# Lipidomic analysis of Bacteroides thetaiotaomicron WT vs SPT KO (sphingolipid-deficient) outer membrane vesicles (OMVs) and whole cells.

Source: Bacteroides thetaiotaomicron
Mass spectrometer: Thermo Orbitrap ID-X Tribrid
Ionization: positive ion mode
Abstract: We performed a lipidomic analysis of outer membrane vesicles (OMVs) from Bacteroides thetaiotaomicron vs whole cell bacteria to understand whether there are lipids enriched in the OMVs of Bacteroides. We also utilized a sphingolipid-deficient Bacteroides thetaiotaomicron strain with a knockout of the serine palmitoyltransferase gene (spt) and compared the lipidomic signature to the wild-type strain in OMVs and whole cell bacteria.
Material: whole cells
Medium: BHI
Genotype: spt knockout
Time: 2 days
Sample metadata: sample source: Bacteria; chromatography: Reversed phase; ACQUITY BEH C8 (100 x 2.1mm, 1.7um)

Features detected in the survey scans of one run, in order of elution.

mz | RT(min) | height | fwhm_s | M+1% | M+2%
359.243 | 3.81 | 6.4e4 | 4 | - | -
248.966 | 3.81 | 6.3e4 | 5 | - | -
497.272 | 3.81 | 5.3e4 | 5 | - | -
442.301 | 3.81 | 5.1e4 | 2 | - | -
598.452 | 3.82 | 3.0e5 | 2 | - | -
642.479 | 3.82 | 1.9e5 | 2 | 32 | -
418.909 | 3.82 | 8.4e4 | 2 | - | -
257.211 | 3.82 | 7.7e4 | 2 | - | -
415.246 | 3.82 | 7.2e4 | 2 | - | -
738.464 | 3.82 | 6.6e4 | 3 | - | -
782.490 | 3.82 | 6.3e4 | 2 | - | -
1155.526 | 3.82 | 4.9e4 | 2 | - | -
506.296 | 3.82 | 1.5e5 | 3 | - | -
367.246 | 3.82 | 1.4e5 | 2 | - | -
542.390 | 3.82 | 1.3e5 | 3 | - | -
630.442 | 3.82 | 1.1e5 | 4 | 49 | -
694.437 | 3.82 | 1.0e5 | 3 | - | -
577.765 | 3.82 | 9.6e4 | 2 | 54 | -
613.247 | 3.82 | 9.3e4 | 3 | - | -
686.505 | 3.82 | 8.6e4 | 2 | - | -
322.235 | 3.83 | 1.7e5 | 3 | 19 | -
608.291 | 3.83 | 8.4e4 | 2 | 41 | -
231.251 | 3.83 | 5.7e4 | 1 | - | -
482.332 | 3.83 | 5.1e4 | 4 | - | -
852.423 | 3.83 | 4.9e4 | 5 | - | -
301.285 | 3.84 | 1.4e5 | 2 | - | -
302.305 | 3.84 | 1.2e5 | 2 | - | -
240.232 | 3.84 | 9.7e4 | 2 | - | -
415.139 | 3.84 | 8.7e4 | 2 | - | -
401.123 | 3.84 | 7.2e4 | 2 | - | -
387.108 | 3.84 | 6.7e4 | 2 | - | -
290.209 | 3.84 | 5.2e4 | 3 | - | -
235.097 | 3.84 | 4.9e4 | 2 | - | -
1082.502 | 3.84 | 4.8e4 | 2 | - | -
270.316 | 3.84 | 1.0e5 | 2 | - | -
344.316 | 3.84 | 7.9e4 | 6 | - | -
550.268 | 3.84 | 5.1e4 | 2 | - | -
349.060 | 3.85 | 2.4e5 | 2 | - | -
338.267 | 3.85 | 1.5e5 | 2 | - | -
343.209 | 3.85 | 1.5e5 | 2 | - | -
524.322 | 3.85 | 1.2e5 | 2 | - | -
568.405 | 3.85 | 8.0e4 | 2 | - | -
480.296 | 3.85 | 6.6e4 | 2 | - | -
780.401 | 3.85 | 5.6e4 | 2 | - | -
357.239 | 3.85 | 5.5e4 | 2 | - | -
409.220 | 3.86 | 3.2e5 | 2 | 19 | -
612.374 | 3.86 | 3.1e5 | 2 | 36 | -
295.227 | 3.86 | 2.9e5 | 2 | - | -
568.348 | 3.86 | 2.1e5 | 2 | 31 | -
404.264 | 3.86 | 2.0e5 | 2 | - | -
341.232 | 3.86 | 1.9e5 | 2 | 18 | -
270.279 | 3.86 | 1.5e5 | 2 | - | -
302.938 | 3.86 | 1.2e5 | 61 | - | -
324.893 | 3.86 | 1.1e5 | 27 | - | -
310.272 | 3.86 | 1.1e5 | 2 | - | -
229.180 | 3.86 | 1.1e5 | 3 | - | -
524.379 | 3.86 | 8.7e4 | 3 | - | -
387.238 | 3.86 | 8.6e4 | 2 | - | -
380.301 | 3.86 | 7.6e4 | 2 | - | -
496.898 | 3.86 | 7.4e4 | 16 | - | -
268.227 | 3.86 | 7.2e4 | 5 | - | -
480.353 | 3.86 | 6.8e4 | 2 | - | -
289.126 | 3.86 | 5.2e4 | 3 | - | -
1010.481 | 3.86 | 5.1e4 | 2 | - | -
309.206 | 3.86 | 5.1e4 | 2 | - | -
417.870 | 3.86 | 4.7e4 | 3 | - | -
656.401 | 3.86 | 3.2e5 | 2 | 40 | -
788.479 | 3.86 | 3.0e5 | 2 | 32 | -
744.453 | 3.86 | 3.0e5 | 2 | 47 | -
832.505 | 3.86 | 1.9e5 | 2 | 44 | -
414.895 | 3.86 | 1.5e5 | 53 | - | -
325.212 | 3.86 | 1.4e5 | 2 | - | -
277.216 | 3.86 | 1.3e5 | 2 | - | -
876.531 | 3.86 | 1.2e5 | 2 | 43 | -
620.783 | 3.86 | 1.0e5 | 2 | - | -
447.283 | 3.86 | 9.5e4 | 2 | - | -
364.908 | 3.86 | 8.9e4 | 14 | - | -
488.899 | 3.86 | 8.5e4 | 15 | - | -
420.912 | 3.86 | 8.3e4 | 10 | - | -
469.241 | 3.86 | 7.0e4 | 2 | - | -
432.896 | 3.86 | 6.1e4 | 2 | - | -
518.854 | 3.86 | 5.9e4 | 6 | - | -
631.775 | 3.86 | 5.8e4 | 2 | - | -
446.911 | 3.86 | 5.6e4 | 7 | - | -
464.285 | 3.86 | 5.6e4 | 2 | - | -
530.224 | 3.86 | 5.3e4 | 2 | - | -
256.264 | 3.87 | 3.1e5 | 2 | 15 | -
350.305 | 3.87 | 2.1e5 | 3 | 22 | -
513.322 | 3.87 | 1.3e5 | 3 | 60 | -
491.309 | 3.87 | 1.1e5 | 2 | 67 | -
535.335 | 3.87 | 1.1e5 | 2 | 39 | -
469.296 | 3.87 | 9.1e4 | 2 | 56 | -
920.558 | 3.87 | 9.0e4 | 2 | 76 | -
579.362 | 3.87 | 7.9e4 | 2 | - | -
557.348 | 3.87 | 7.1e4 | 3 | 88 | -
593.286 | 3.88 | 1.4e5 | 2 | 71 | -
258.279 | 3.88 | 9.2e4 | 2 | - | -
415.188 | 3.88 | 7.4e4 | 2 | - | -
468.844 | 3.88 | 2.4e5 | 2 | - | -
449.912 | 3.88 | 2.3e5 | 2 | - | -
508.385 | 3.88 | 2.1e5 | 2 | 21 | -
438.877 | 3.88 | 1.7e5 | 2 | - | -
890.740 | 3.88 | 1.6e5 | 2 | - | -
445.918 | 3.88 | 1.5e5 | 2 | - | -
270.206 | 3.88 | 1.4e5 | 4 | 20 | -
324.913 | 3.88 | 1.3e5 | 2 | - | -
878.758 | 3.88 | 1.2e5 | 2 | - | -
451.909 | 3.88 | 1.2e5 | 2 | - | -
272.258 | 3.88 | 1.1e5 | 2 | - | -
374.363 | 3.88 | 1.0e5 | 3 | 23 | -
466.847 | 3.88 | 9.4e4 | 2 | - | -
460.859 | 3.88 | 8.5e4 | 2 | - | -
622.416 | 3.88 | 8.1e4 | 2 | - | -
361.154 | 3.88 | 8.0e4 | 2 | - | -
528.856 | 3.88 | 8.0e4 | 3 | - | -
454.852 | 3.88 | 8.0e4 | 7 | - | -
514.841 | 3.88 | 7.9e4 | 2 | - | -
432.868 | 3.88 | 7.2e4 | 2 | - | -
208.953 | 3.88 | 7.1e4 | 2 | - | -
534.364 | 3.88 | 7.1e4 | 2 | - | -
578.390 | 3.88 | 6.6e4 | 2 | 30 | -
526.359 | 3.88 | 5.5e4 | 3 | - | -
210.950 | 3.88 | 5.1e4 | 2 | - | -
470.841 | 3.89 | 1.9e5 | 3 | 17 | 45
342.300 | 3.89 | 1.1e5 | 2 | - | -
395.363 | 3.89 | 7.6e4 | 2 | - | -
241.216 | 3.90 | 8.7e4 | 3 | - | -
234.162 | 3.90 | 6.1e4 | 2 | - | -
866.438 | 3.90 | 5.6e4 | 2 | - | -
539.247 | 3.90 | 1.6e5 | 2 | 27 | -
534.291 | 3.90 | 1.6e5 | 2 | 18 | -
398.230 | 3.90 | 9.3e4 | 3 | - | -
378.322 | 3.91 | 3.2e5 | 2 | 16 | -
257.175 | 3.91 | 1.6e5 | 4 | 15 | -
313.321 | 3.91 | 1.4e5 | 2 | - | -
636.305 | 3.91 | 1.4e5 | 2 | 82 | -
338.267 | 3.91 | 1.2e5 | 2 | - | -
688.484 | 3.91 | 7.9e4 | 4 | 45 | -
300.326 | 3.91 | 5.8e4 | 2 | - | -
268.263 | 3.92 | 2.6e5 | 3 | 16 | -
296.222 | 3.92 | 1.7e5 | 2 | - | -
600.432 | 3.92 | 7.7e4 | 3 | 38 | -
732.511 | 3.92 | 6.8e4 | 3 | 32 | -
279.157 | 3.92 | 6.5e4 | 4 | - | -
285.206 | 3.92 | 5.3e4 | 4 | - | -
287.201 | 3.92 | 5.1e4 | 3 | - | -
456.236 | 3.92 | 5.7e4 | 2 | - | -
324.251 | 3.93 | 5.7e4 | 2 | - | -
496.348 | 3.93 | 5.4e4 | 2 | - | -
336.251 | 3.94 | 1.2e5 | 2 | 12 | -
443.183 | 3.94 | 1.1e5 | 2 | - | -
465.165 | 3.94 | 6.4e4 | 2 | - | -
600.294 | 3.94 | 5.9e4 | 2 | 51 | -
423.258 | 3.94 | 1.1e5 | 2 | - | -
271.227 | 3.94 | 9.9e4 | 2 | - | -
497.236 | 3.94 | 9.2e4 | 4 | 20 | -
227.248 | 3.94 | 7.7e4 | 2 | - | -
308.220 | 3.94 | 6.9e4 | 2 | - | -
291.195 | 3.95 | 2.2e5 | 2 | 20 | -
679.323 | 3.95 | 1.5e5 | 2 | 73 | -
492.281 | 3.95 | 1.1e5 | 3 | 26 | -
395.241 | 3.95 | 1.0e5 | 6 | 24 | -
594.161 | 3.95 | 7.4e4 | 2 | - | -
251.248 | 3.95 | 6.5e4 | 2 | - | -
367.246 | 3.96 | 1.3e5 | 3 | - | -
369.261 | 3.96 | 6.4e4 | 2 | - | -
341.094 | 3.96 | 1.0e5 | 2 | - | -
314.305 | 3.97 | 3.2e5 | 4 | 17 | -
413.288 | 3.97 | 2.6e5 | 2 | 20 | -
303.304 | 3.97 | 2.3e5 | 3 | - | -
305.220 | 3.97 | 1.4e5 | 4 | 26 | -
386.864 | 3.97 | 1.0e5 | 6 | - | -
297.204 | 3.97 | 9.5e4 | 2 | - | -
434.297 | 3.97 | 5.9e4 | 2 | - | -
716.479 | 3.97 | 5.7e4 | 2 | - | -
392.881 | 3.97 | 5.3e4 | 13 | - | -
265.215 | 3.97 | 5.3e4 | 5 | - | -
432.895 | 3.97 | 5.2e4 | 4 | - | -
436.851 | 3.97 | 5.0e4 | 4 | - | -
762.558 | 3.97 | 4.8e4 | 6 | - | -
293.209 | 3.98 | 1.4e5 | 4 | 17 | -
284.295 | 3.98 | 1.4e5 | 2 | - | -
482.883 | 3.98 | 1.3e5 | 26 | - | -
259.165 | 3.98 | 1.2e5 | 2 | - | -
406.896 | 3.98 | 1.1e5 | 15 | - | -
335.125 | 3.98 | 9.0e4 | 2 | - | -
474.884 | 3.98 | 8.9e4 | 15 | - | -
326.305 | 3.98 | 7.7e4 | 4 | - | -
643.312 | 3.98 | 7.6e4 | 2 | 60 | -
269.211 | 3.98 | 6.7e4 | 2 | - | -
317.211 | 3.98 | 6.4e4 | 2 | - | -
442.868 | 3.98 | 5.7e4 | 9 | - | -
1024.496 | 3.98 | 5.6e4 | 2 | - | -
586.452 | 3.98 | 5.6e4 | 5 | - | -
760.506 | 3.98 | 5.4e4 | 2 | - | -
297.243 | 3.98 | 5.3e4 | 3 | - | -
297.083 | 3.98 | 1.8e5 | 2 | - | -
257.033 | 3.98 | 1.2e5 | 2 | - | -
243.017 | 3.98 | 1.1e5 | 2 | - | -
224.063 | 3.98 | 9.2e4 | 2 | - | -
253.214 | 3.98 | 7.2e4 | 2 | - | -
241.038 | 3.98 | 7.0e4 | 2 | - | -
440.237 | 3.98 | 6.7e4 | 2 | - | -
313.077 | 3.98 | 6.5e4 | 2 | - | -
225.061 | 3.98 | 5.7e4 | 2 | - | -
718.531 | 3.98 | 5.3e4 | 4 | - | -
438.343 | 3.98 | 4.9e4 | 2 | - | -
672.453 | 3.98 | 4.8e4 | 2 | - | -
297.046 | 3.99 | 1.4e5 | 2 | - | -
281.051 | 3.99 | 1.0e5 | 2 | - | -
343.173 | 3.99 | 8.7e4 | 9 | - | -
299.062 | 3.99 | 8.5e4 | 2 | - | -
255.054 | 3.99 | 8.1e4 | 2 | - | -
271.048 | 3.99 | 5.7e4 | 2 | - | -
418.255 | 3.99 | 5.7e4 | 2 | - | -
311.126 | 4.00 | 3.0e5 | 2 | 17 | -
355.368 | 4.00 | 2.7e5 | 2 | 26 | -
373.097 | 4.00 | 2.6e5 | 2 | - | -
339.373 | 4.00 | 2.3e5 | 3 | 26 | -
387.113 | 4.00 | 1.6e5 | 2 | - | -
441.084 | 4.00 | 1.4e5 | 2 | - | -
593.247 | 4.00 | 1.3e5 | 2 | - | -
455.100 | 4.00 | 1.0e5 | 3 | - | -
722.341 | 4.00 | 9.8e4 | 2 | 99 | -
310.235 | 4.00 | 8.6e4 | 2 | - | -
288.253 | 4.00 | 6.6e4 | 3 | - | -
545.043 | 4.00 | 6.4e4 | 2 | - | -
531.086 | 4.00 | 6.3e4 | 2 | - | -
318.240 | 4.00 | 5.8e4 | 3 | - | -
661.234 | 4.00 | 5.3e4 | 2 | - | -
523.087 | 4.00 | 5.2e4 | 2 | - | -
621.029 | 4.00 | 5.0e4 | 2 | - | -
323.120 | 4.00 | 4.9e4 | 2 | - | -
337.136 | 4.00 | 2.3e5 | 2 | - | -
364.147 | 4.00 | 1.1e5 | 2 | - | -
376.306 | 4.00 | 1.1e5 | 4 | 24 | -
517.071 | 4.00 | 8.7e4 | 2 | 21 | -
503.055 | 4.00 | 7.9e4 | 2 | - | -
449.083 | 4.00 | 6.1e4 | 2 | - | -
404.337 | 4.00 | 6.0e4 | 3 | - | -
467.094 | 4.00 | 5.2e4 | 2 | - | -
435.067 | 4.00 | 4.7e4 | 2 | - | -
306.204 | 4.01 | 2.2e5 | 4 | 19 | -
271.190 | 4.01 | 1.4e5 | 5 | - | -
579.293 | 4.01 | 9.4e4 | 2 | 36 | -
223.097 | 4.01 | 7.4e4 | 2 | - | -
339.251 | 4.01 | 6.6e4 | 2 | - | -
746.526 | 4.01 | 4.9e4 | 4 | 45 | -
801.371 | 4.02 | 2.2e5 | 2 | 99 | -
205.086 | 4.02 | 9.8e4 | 2 | 16 | -
253.180 | 4.02 | 8.1e4 | 6 | - | -
317.115 | 4.02 | 5.0e4 | 2 | - | -
431.421 | 4.02 | 9.0e4 | 2 | 27 | -
686.331 | 4.02 | 5.4e4 | 2 | 79 | -
658.474 | 4.02 | 5.0e4 | 3 | - | -
434.228 | 4.03 | 2.2e5 | 2 | - | -
450.193 | 4.03 | 9.0e4 | 2 | - | -
518.180 | 4.03 | 8.9e4 | 2 | - | -
496.198 | 4.03 | 6.6e4 | 2 | - | -
456.210 | 4.03 | 6.6e4 | 2 | - | -
315.196 | 4.04 | 2.3e5 | 2 | 24 | -
371.222 | 4.04 | 2.0e5 | 2 | 28 | -
305.232 | 4.04 | 1.8e5 | 3 | 14 | -
327.214 | 4.04 | 1.7e5 | 3 | 17 | -
322.259 | 4.04 | 9.2e4 | 3 | - | -
277.237 | 4.04 | 8.1e4 | 2 | - | -
765.360 | 4.04 | 7.9e4 | 2 | 82 | -
255.232 | 4.04 | 6.3e4 | 3 | - | -
423.332 | 4.04 | 6.2e4 | 2 | - | -
365.124 | 4.04 | 5.2e4 | 4 | - | -
464.358 | 4.04 | 4.8e4 | 5 | - | -
366.285 | 4.04 | 2.8e5 | 3 | 21 | -
321.263 | 4.04 | 1.6e5 | 3 | 16 | -
349.258 | 4.04 | 1.4e5 | 3 | 20 | -
244.227 | 4.04 | 1.1e5 | 2 | - | -
382.316 | 4.04 | 6.9e4 | 3 | - | -
410.311 | 4.04 | 6.6e4 | 3 | - | -
457.291 | 4.04 | 6.0e4 | 2 | - | -
266.211 | 4.04 | 5.9e4 | 6 | - | -
393.204 | 4.04 | 5.1e4 | 2 | - | -
844.389 | 4.05 | 1.6e5 | 2 | 96 | -
269.247 | 4.05 | 1.4e5 | 2 | 22 | -
251.201 | 4.05 | 1.0e5 | 2 | - | -
338.290 | 4.05 | 6.9e4 | 2 | - | -
470.369 | 4.05 | 5.6e4 | 2 | - | -
423.235 | 4.06 | 1.3e5 | 2 | 25 | -
514.395 | 4.06 | 6.8e4 | 2 | - | -
309.242 | 4.06 | 6.3e4 | 3 | - | -
323.198 | 4.06 | 4.9e4 | 2 | - | -
473.089 | 4.06 | 1.3e5 | 2 | - | -
301.216 | 4.06 | 1.1e5 | 2 | - | -
418.280 | 4.06 | 7.8e4 | 2 | - | -
437.128 | 4.06 | 7.3e4 | 2 | - | -
429.162 | 4.06 | 7.2e4 | 2 | - | -
374.327 | 4.06 | 7.0e4 | 2 | - | -
332.331 | 4.06 | 6.9e4 | 3 | - | -
577.048 | 4.06 | 6.0e4 | 2 | - | -
591.064 | 4.06 | 5.7e4 | 2 | - | -
513.115 | 4.06 | 5.7e4 | 2 | - | -
428.178 | 4.06 | 4.9e4 | 2 | - | -
454.219 | 4.06 | 4.9e4 | 2 | - | -
563.091 | 4.06 | 4.8e4 | 2 | - | -
343.131 | 4.07 | 2.6e5 | 2 | 19 | -
318.300 | 4.07 | 2.3e5 | 2 | 18 | -
298.347 | 4.07 | 1.9e5 | 2 | 21 | -
401.167 | 4.07 | 1.9e5 | 2 | 19 | -
405.102 | 4.07 | 1.6e5 | 2 | 15 | -
607.302 | 4.07 | 1.1e5 | 3 | 56 | -
419.118 | 4.07 | 1.1e5 | 2 | - | -
487.105 | 4.07 | 9.8e4 | 2 | 25 | -
321.149 | 4.07 | 8.6e4 | 2 | - | -
549.076 | 4.07 | 8.6e4 | 2 | - | -
387.151 | 4.07 | 7.1e4 | 2 | - | -
369.141 | 4.07 | 6.9e4 | 2 | - | -
499.099 | 4.07 | 6.7e4 | 2 | - | -
535.060 | 4.07 | 5.9e4 | 2 | - | -
541.077 | 4.07 | 5.2e4 | 2 | - | -
411.119 | 4.07 | 5.0e4 | 2 | - | -
732.547 | 4.08 | 2.2e5 | 4 | 42 | 13
315.157 | 4.08 | 1.3e5 | 4 | 30 | -
310.201 | 4.08 | 9.3e4 | 2 | - | -
293.173 | 4.08 | 7.5e4 | 8 | 23 | -
241.264 | 4.08 | 5.6e4 | 2 | - | -
808.378 | 4.08 | 5.1e4 | 2 | 108 | -
228.196 | 4.08 | 1.7e5 | 3 | 19 | -
372.347 | 4.08 | 1.2e5 | 3 | 20 | -
267.172 | 4.09 | 2.9e5 | 2 | 11 | -
285.242 | 4.09 | 2.3e5 | 2 | 17 | -
320.256 | 4.09 | 1.8e5 | 4 | 15 | -
413.230 | 4.09 | 1.4e5 | 2 | 18 | -
280.263 | 4.09 | 9.3e4 | 3 | - | -
293.209 | 4.09 | 7.0e4 | 2 | - | -
339.214 | 4.09 | 4.8e4 | 4 | - | -
887.407 | 4.10 | 1.1e5 | 3 | 77 | -
424.327 | 4.10 | 6.8e4 | 3 | - | -
302.269 | 4.10 | 2.9e5 | 2 | 18 | -
313.274 | 4.10 | 7.9e4 | 3 | 28 | -
409.131 | 4.10 | 4.9e4 | 2 | - | -
273.185 | 4.11 | 2.4e5 | 2 | 19 | -
339.251 | 4.11 | 1.6e5 | 2 | 17 | -
273.298 | 4.11 | 1.6e5 | 3 | - | -
361.222 | 4.11 | 1.5e5 | 2 | 21 | -
259.154 | 4.11 | 6.1e4 | 2 | - | -
281.248 | 4.11 | 5.6e4 | 2 | - | -
469.277 | 4.12 | 1.7e5 | 6 | - | -
329.317 | 4.12 | 8.1e4 | 2 | 18 | -
360.347 | 4.12 | 2.9e5 | 2 | 22 | -
650.320 | 4.12 | 1.6e5 | 2 | 71 | -
403.280 | 4.12 | 6.8e4 | 2 | - | -
373.190 | 4.12 | 5.2e4 | 4 | - | -
225.221 | 4.12 | 4.8e4 | 4 | - | -
317.157 | 4.13 | 2.6e5 | 5 | 10 | -
311.219 | 4.13 | 1.2e5 | 2 | - | -
366.285 | 4.13 | 7.5e4 | 3 | - | -
409.316 | 4.13 | 5.1e4 | 2 | - | -
335.279 | 4.14 | 2.1e5 | 4 | 21 | -
291.253 | 4.14 | 1.8e5 | 3 | - | -
352.306 | 4.14 | 1.4e5 | 4 | - | -
410.311 | 4.14 | 7.2e4 | 2 | - | -
298.238 | 4.14 | 5.6e4 | 8 | 27 | -
329.170 | 4.14 | 1.0e5 | 6 | - | -
930.426 | 4.14 | 7.5e4 | 3 | 90 | -
475.093 | 4.14 | 7.0e4 | 6 | - | -
383.174 | 4.14 | 6.3e4 | 6 | - | -
454.338 | 4.14 | 6.2e4 | 2 | - | -
396.332 | 4.14 | 6.1e4 | 4 | - | -
453.111 | 4.14 | 5.6e4 | 6 | - | -
527.262 | 4.14 | 5.3e4 | 3 | - | -
307.188 | 4.15 | 2.6e5 | 6 | 21 | -
498.364 | 4.15 | 6.4e4 | 3 | - | -
330.300 | 4.15 | 5.7e4 | 2 | - | -
414.285 | 4.15 | 1.4e5 | 2 | - | -
413.123 | 4.15 | 7.9e4 | 7 | 33 | -
517.081 | 4.15 | 7.0e4 | 5 | 39 | -
542.390 | 4.15 | 5.1e4 | 3 | - | -
370.332 | 4.16 | 2.8e5 | 2 | 29 | -
249.185 | 4.16 | 1.8e5 | 6 | 19 | -
391.141 | 4.16 | 1.4e5 | 6 | - | -
365.124 | 4.16 | 8.6e4 | 6 | - | -
316.285 | 4.16 | 6.5e4 | 3 | - | -
489.109 | 4.16 | 5.2e4 | 6 | - | -
546.364 | 4.17 | 2.4e5 | 2 | 42 | -
502.338 | 4.17 | 2.1e5 | 2 | 43 | -
273.206 | 4.17 | 2.0e5 | 2 | - | -
277.214 | 4.17 | 1.5e5 | 2 | 17 | -
327.253 | 4.17 | 1.2e5 | 2 | - | -
367.246 | 4.17 | 1.1e5 | 3 | 19 | -
355.179 | 4.17 | 1.1e5 | 6 | - | -
470.251 | 4.17 | 1.1e5 | 2 | - | -
405.156 | 4.17 | 8.1e4 | 6 | - | -
295.188 | 4.17 | 7.8e4 | 3 | - | -
325.254 | 4.17 | 6.8e4 | 2 | - | -
356.182 | 4.17 | 5.9e4 | 4 | - | -
722.468 | 4.17 | 5.1e4 | 2 | - | -
481.110 | 4.17 | 5.1e4 | 7 | - | -
443.277 | 4.17 | 5.0e4 | 2 | - | -
693.339 | 4.17 | 2.5e5 | 2 | 52 | -
590.390 | 4.17 | 1.7e5 | 2 | 31 | -
498.400 | 4.17 | 1.6e5 | 2 | 20 | -
286.209 | 4.17 | 1.4e5 | 6 | - | -
